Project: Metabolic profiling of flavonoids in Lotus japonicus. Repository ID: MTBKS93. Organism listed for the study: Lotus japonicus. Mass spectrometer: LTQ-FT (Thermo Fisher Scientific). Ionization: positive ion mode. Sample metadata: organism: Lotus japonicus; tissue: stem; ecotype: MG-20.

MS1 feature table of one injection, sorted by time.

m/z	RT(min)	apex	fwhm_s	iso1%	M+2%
316.6478	49.48	9.6e3	13	42	-
243.3752	49.48	9.0e3	8	-	-
587.0744	49.48	8.2e3	10	-	-
309.9976	49.49	2.0e4	13	-	-
1123.6006	49.49	1.3e4	6	-	-
551.1734	49.49	9.9e3	11	-	-
1070.9936	49.49	8.9e3	11	-	-
626.1024	49.49	8.1e3	12	-	-
529.1916	49.51	1.2e4	8	-	-
878.4954	49.51	8.1e3	6	40	-
546.2181	49.53	1.8e4	11	25	-
817.9888	49.53	8.5e3	16	-	-
609.2673	49.54	1.6e4	249	-	-
1046.3365	49.54	7.7e3	16	-	-
811.9186	49.56	1.6e4	115	-	-
1045.5203	49.66	7.6e3	26	51	-
870.4320	49.69	1.4e4	11	-	-
875.3876	49.71	8.6e3	15	51	-
308.0005	49.73	2.0e4	28	19	91
535.1961	49.73	1.6e4	10	-	-
235.1803	49.74	2.5e4	24	-	-
249.2059	49.74	1.9e4	17	-	-
379.0384	49.74	7.9e3	92	-	-
540.9466	49.81	1.5e4	21	-	-
1124.6367	49.83	1.6e4	313	-	-
711.2129	49.83	1.6e4	8	27	-
562.3412	49.83	1.2e4	311	-	-
733.1947	49.83	1.1e4	10	40	-
810.8929	49.83	1.0e4	321	18	-
304.6408	49.83	9.9e3	38	-	-
773.1258	49.85	8.0e3	6	39	53
551.1733	49.88	1.1e4	11	-	-
546.2179	49.90	1.8e4	10	21	-
529.1914	49.90	8.6e3	8	-	-
833.2984	49.93	2.0e4	10	-	-
304.6411	49.93	8.7e3	9	-	-
405.2078	49.93	8.2e3	33	30	-
793.3061	49.95	1.0e4	10	-	-
271.1878	49.96	3.1e4	17	-	-
309.9976	49.96	1.7e4	4	19	-
846.4686	49.96	9.1e3	7	59	-
830.3648	49.98	1.8e4	7	40	-
1089.5827	49.98	1.7e4	9	68	24
834.3020	49.98	9.4e3	13	-	-
835.3206	49.98	8.9e3	7	35	-
405.2092	49.98	7.9e3	19	-	-
981.4653	49.98	7.5e3	6	72	-
394.2071	50.00	1.8e4	6	-	-
1175.5840	50.00	1.4e4	4	70	-
399.1625	50.00	1.1e4	6	-	-
538.1917	50.00	9.3e3	6	-	-
1013.5309	50.00	7.6e3	4	66	-
307.9998	50.22	1.8e4	4	22	-
405.2079	50.23	2.7e4	4	27	-
641.2701	50.23	2.5e4	5	33	-
605.2492	50.23	2.2e4	4	24	44
303.6301	50.23	2.1e4	4	30	-
405.4587	50.23	2.1e4	4	-	-
1123.6770	50.23	1.9e4	6	64	-
1101.6951	50.23	1.8e4	6	74	28
623.2596	50.23	1.7e4	4	29	-
405.2033	50.23	1.2e4	4	62	-
405.4545	50.23	9.7e3	4	-	-
808.4052	50.23	8.8e3	4	65	-
202.4211	50.23	7.9e3	4	-	-
609.2668	50.91	1.6e4	15	-	-
405.2082	50.99	2.1e4	12	-	-
439.9575	50.99	7.8e3	10	-	-
270.1422	51.08	9.4e3	16	38	-
203.0950	51.11	9.8e3	16	33	-
270.3099	51.11	8.0e3	15	-	-
304.6413	51.15	2.9e4	22	-	-
405.2093	51.15	2.7e4	14	-	-
408.4945	51.15	1.5e4	18	26	-
304.6389	51.21	1.2e4	29	-	-
405.2074	51.37	1.5e4	6	-	-
308.0011	51.37	9.3e3	34	-	-
405.4663	51.41	1.5e4	11	-	-
408.5010	51.41	1.1e4	11	43	-
407.5028	51.41	1.0e4	16	-	-
531.2762	51.45	1.2e4	269	-	-
203.0958	51.45	1.1e4	12	33	-
203.0946	51.45	8.4e3	10	45	-
408.4933	51.47	1.7e4	7	27	-
610.2707	51.47	1.3e4	7	18	-
203.0931	51.47	7.4e3	7	51	-
309.9980	51.52	7.6e3	24	15	-
405.2159	51.53	1.9e4	9	-	-
304.6453	51.53	1.7e4	8	-	-
405.4662	51.53	1.6e4	8	-	-
304.6442	51.68	1.6e4	6	12	-
270.3092	51.68	1.1e4	8	-	-
408.5004	51.68	1.1e4	16	-	-
610.2709	51.71	1.3e4	26	-	-
270.1392	51.71	8.6e3	10	62	-
305.1426	51.84	1.1e4	9	-	-
408.5004	51.84	1.1e4	8	-	-
309.9978	51.89	7.6e3	42	-	-
203.0955	51.93	1.3e4	20	-	-
408.4933	51.98	2.4e4	48	-	-
405.7100	51.98	1.5e4	12	-	-
271.6666	51.98	7.5e3	18	26	-
308.0007	52.09	8.9e3	62	-	-
270.1420	52.11	1.3e4	5	-	-
610.2708	52.21	1.1e4	13	-	-
841.8793	52.25	2.6e4	12	100	-
455.9712	52.25	2.5e4	162	16	-
407.4949	52.25	2.4e4	46	28	-
409.4924	52.25	1.2e4	29	34	-
305.1443	52.25	1.1e4	15	19	-
203.0959	52.29	1.3e4	17	33	-
270.1420	52.29	1.3e4	9	36	-
407.5001	52.29	1.3e4	7	54	-
270.3090	52.29	1.1e4	9	-	-
406.4965	52.29	9.3e3	68	27	-
272.3328	52.29	8.0e3	13	-	-
271.6662	52.29	7.9e3	10	24	-
405.7114	52.34	1.6e4	12	-	-
610.2708	52.34	1.4e4	40	-	-
305.1430	52.34	1.3e4	13	-	-
309.9976	52.57	7.5e3	9	-	-
203.0948	52.61	7.8e3	17	-	-
405.2163	52.63	1.9e4	7	-	-
304.6453	52.63	1.7e4	6	12	-
407.5026	52.63	1.0e4	11	-	-
843.3818	52.63	7.6e3	9	-	-
309.9978	52.80	7.9e3	19	-	-
305.1423	52.82	9.1e3	13	-	-
203.0952	52.82	8.3e3	9	-	-
308.0007	52.84	7.9e3	18	-	-
408.4932	52.91	2.3e4	21	28	-
407.4949	52.91	2.3e4	24	-	-
405.7101	52.91	1.5e4	5	-	-
811.3952	52.91	1.4e4	24	-	-
203.0955	52.91	1.2e4	7	34	-
406.4980	52.91	8.8e3	19	-	-
271.6672	52.91	7.6e3	16	29	-
610.2709	52.96	1.3e4	28	-	-
305.1430	52.96	1.3e4	23	-	-
818.9584	52.96	1.2e4	82	-	-
405.7125	52.98	1.5e4	15	-	-
270.1430	52.98	1.3e4	15	-	-
272.3327	52.98	7.9e3	17	25	-
405.4633	53.04	3.0e4	13	-	-
408.4982	53.04	2.1e4	8	28	-
407.4996	53.04	2.0e4	8	33	-
405.2163	53.04	1.9e4	15	41	-
203.0962	53.04	1.2e4	12	-	-
406.5010	53.04	7.7e3	13	-	-
270.1416	53.09	1.3e4	18	-	-
270.1390	53.16	9.2e3	10	-	-
405.2162	53.27	1.9e4	8	-	-
304.6454	53.27	1.6e4	8	-	-
610.2707	53.42	1.2e4	5	-	-
1165.6159	53.42	7.3e3	141	-	-
309.9977	53.44	8.1e3	18	-	-
408.4933	53.48	2.3e4	20	-	-
304.6439	53.48	1.9e4	10	11	-
270.1416	53.48	1.3e4	14	39	-
272.3325	53.48	7.9e3	30	-	-
816.9615	53.52	2.2e4	90	-	-
924.9134	53.55	7.3e3	139	44	-
407.4943	53.56	1.7e4	20	40	-
842.3802	53.64	2.6e4	12	-	-
459.9678	53.64	1.4e4	9	-	-
408.5001	53.64	1.1e4	9	-	-
610.2701	53.79	1.1e4	12	-	-
818.9572	53.79	1.1e4	12	-	-
308.0008	53.79	7.4e3	40	-	-
405.4599	53.88	3.0e4	7	-	-
407.4954	53.88	2.2e4	21	-	-
812.4244	53.88	1.8e4	24	-	-
842.8791	53.88	1.6e4	26	-	-
270.1399	53.88	7.8e3	14	40	-
1123.6908	53.94	1.5e4	19	65	22
270.1428	53.94	1.3e4	21	41	-
203.0960	53.94	1.3e4	13	32	-
270.3101	53.94	1.1e4	18	-	-
405.7150	53.94	8.1e3	21	-	-
610.2713	53.97	1.3e4	32	-	-
408.4958	53.99	2.4e4	23	27	-
811.3956	53.99	1.4e4	73	-	-
408.4996	53.99	1.2e4	22	52	-
409.4936	53.99	1.2e4	27	31	-
1163.6303	53.99	8.6e3	19	-	-
272.3328	53.99	8.0e3	12	15	-
309.9981	53.99	7.8e3	52	11	31
407.4989	54.09	2.1e4	19	-	-
407.5018	54.09	1.1e4	19	-	-
405.4636	54.16	2.9e4	25	-	-
409.4971	54.16	1.0e4	24	-	-
406.5006	54.16	8.1e3	21	-	-
550.8488	54.23	7.3e3	33	-	-
270.3089	54.35	9.8e3	12	-	-
203.0942	54.35	7.8e3	22	45	-
405.2151	54.38	1.9e4	10	-	-
459.9659	54.38	1.3e4	27	-	-
270.1425	54.38	1.3e4	12	41	-
305.1428	54.38	1.3e4	17	-	-
408.5005	54.38	1.1e4	11	50	-
